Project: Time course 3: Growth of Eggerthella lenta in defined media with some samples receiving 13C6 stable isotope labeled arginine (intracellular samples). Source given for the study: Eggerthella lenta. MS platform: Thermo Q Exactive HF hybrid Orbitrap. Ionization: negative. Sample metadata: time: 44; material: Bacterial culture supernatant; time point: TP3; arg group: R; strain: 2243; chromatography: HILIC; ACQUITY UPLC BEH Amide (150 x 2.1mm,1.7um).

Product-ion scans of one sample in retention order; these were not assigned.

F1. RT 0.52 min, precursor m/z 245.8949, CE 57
strong (>30%): 63.7271 70.5937 71.8106 79.4788 106.1763 123.2936 174.5102 186.9326 221.0999

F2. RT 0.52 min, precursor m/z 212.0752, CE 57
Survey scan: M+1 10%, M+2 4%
strong (>30%): 65.1569 91.5922 96.2267 99.9862 188.7851

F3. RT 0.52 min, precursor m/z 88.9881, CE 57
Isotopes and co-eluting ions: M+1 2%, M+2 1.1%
strong (>30%): 83.3467 85.9150

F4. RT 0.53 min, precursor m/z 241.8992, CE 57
strong (>30%): 50.0984 52.4687 65.2554 106.3052 155.4526 221.8968

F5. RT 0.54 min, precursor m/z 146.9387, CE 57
strong (>30%): 50.6733 75.7969 88.1292 108.9905 114.3721 138.0525

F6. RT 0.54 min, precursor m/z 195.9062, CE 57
strong (>30%): 50.2302 62.6217 72.7106 82.3804 85.5358 88.9262 90.4890 96.8239 105.4747

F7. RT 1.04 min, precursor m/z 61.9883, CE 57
strong (>30%): 61.9883

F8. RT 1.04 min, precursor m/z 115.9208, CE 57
strong (>30%): 99.9259
medium (5-30%): 72.0456 98.0248 115.9195
weak (<5%): 64.9412

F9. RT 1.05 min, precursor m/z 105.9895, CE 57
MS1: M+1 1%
strong (>30%): 59.9964
medium (5-30%): 105.9894
weak (<5%): 67.9368 80.9149

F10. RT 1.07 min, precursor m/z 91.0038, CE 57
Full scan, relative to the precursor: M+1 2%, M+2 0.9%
strong (>30%): 54.7644 72.2793

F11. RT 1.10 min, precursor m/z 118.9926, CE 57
strong (>30%): 96.0461 101.9239 118.9926

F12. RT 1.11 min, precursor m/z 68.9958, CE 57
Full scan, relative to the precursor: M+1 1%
strong (>30%): 68.9958

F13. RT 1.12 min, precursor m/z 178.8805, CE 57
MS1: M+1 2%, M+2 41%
strong (>30%): 57.9756 114.9363 178.8805

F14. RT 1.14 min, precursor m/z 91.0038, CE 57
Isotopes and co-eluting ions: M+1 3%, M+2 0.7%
strong (>30%): 51.0772 52.6679 53.0766 75.8324

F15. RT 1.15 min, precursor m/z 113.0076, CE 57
strong (>30%): 68.9958

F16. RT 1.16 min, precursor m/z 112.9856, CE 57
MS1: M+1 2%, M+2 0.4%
strong (>30%): 68.9958
weak (<5%): 112.9853

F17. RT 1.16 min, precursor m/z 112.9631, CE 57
strong (>30%): 68.9958

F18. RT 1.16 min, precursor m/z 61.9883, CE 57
strong (>30%): 61.9883

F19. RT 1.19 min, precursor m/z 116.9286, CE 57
strong (>30%): 99.9259 116.9286
medium (5-30%): 73.0295
weak (<5%): 99.0091 100.9260

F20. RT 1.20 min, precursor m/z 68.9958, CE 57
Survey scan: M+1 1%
strong (>30%): 68.9958

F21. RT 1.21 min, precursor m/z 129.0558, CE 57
strong (>30%): 61.9881 67.9626 83.1125 99.9263

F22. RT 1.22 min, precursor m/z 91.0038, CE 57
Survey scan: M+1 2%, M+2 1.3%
strong (>30%): 55.0061 55.9465 58.9341 64.0759 64.0931 65.0209 76.9153 79.0917

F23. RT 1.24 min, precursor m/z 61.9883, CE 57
strong (>30%): 61.9883

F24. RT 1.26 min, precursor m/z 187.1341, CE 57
strong (>30%): 61.9883 99.9259 141.8681 159.8788
medium (5-30%): 59.0138 115.9208 116.9287 187.1342
weak (<5%): 144.9233 175.9419

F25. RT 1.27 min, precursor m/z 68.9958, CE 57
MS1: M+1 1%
strong (>30%): 68.9958

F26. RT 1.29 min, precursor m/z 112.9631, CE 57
strong (>30%): 68.9958

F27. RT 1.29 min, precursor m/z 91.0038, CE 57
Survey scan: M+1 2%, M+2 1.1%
strong (>30%): 64.4750

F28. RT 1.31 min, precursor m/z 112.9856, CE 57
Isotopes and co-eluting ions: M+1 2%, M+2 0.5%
strong (>30%): 68.9958
weak (<5%): 112.9858

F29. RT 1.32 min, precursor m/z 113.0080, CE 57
strong (>30%): 68.9958

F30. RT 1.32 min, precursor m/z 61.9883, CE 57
strong (>30%): 61.9883
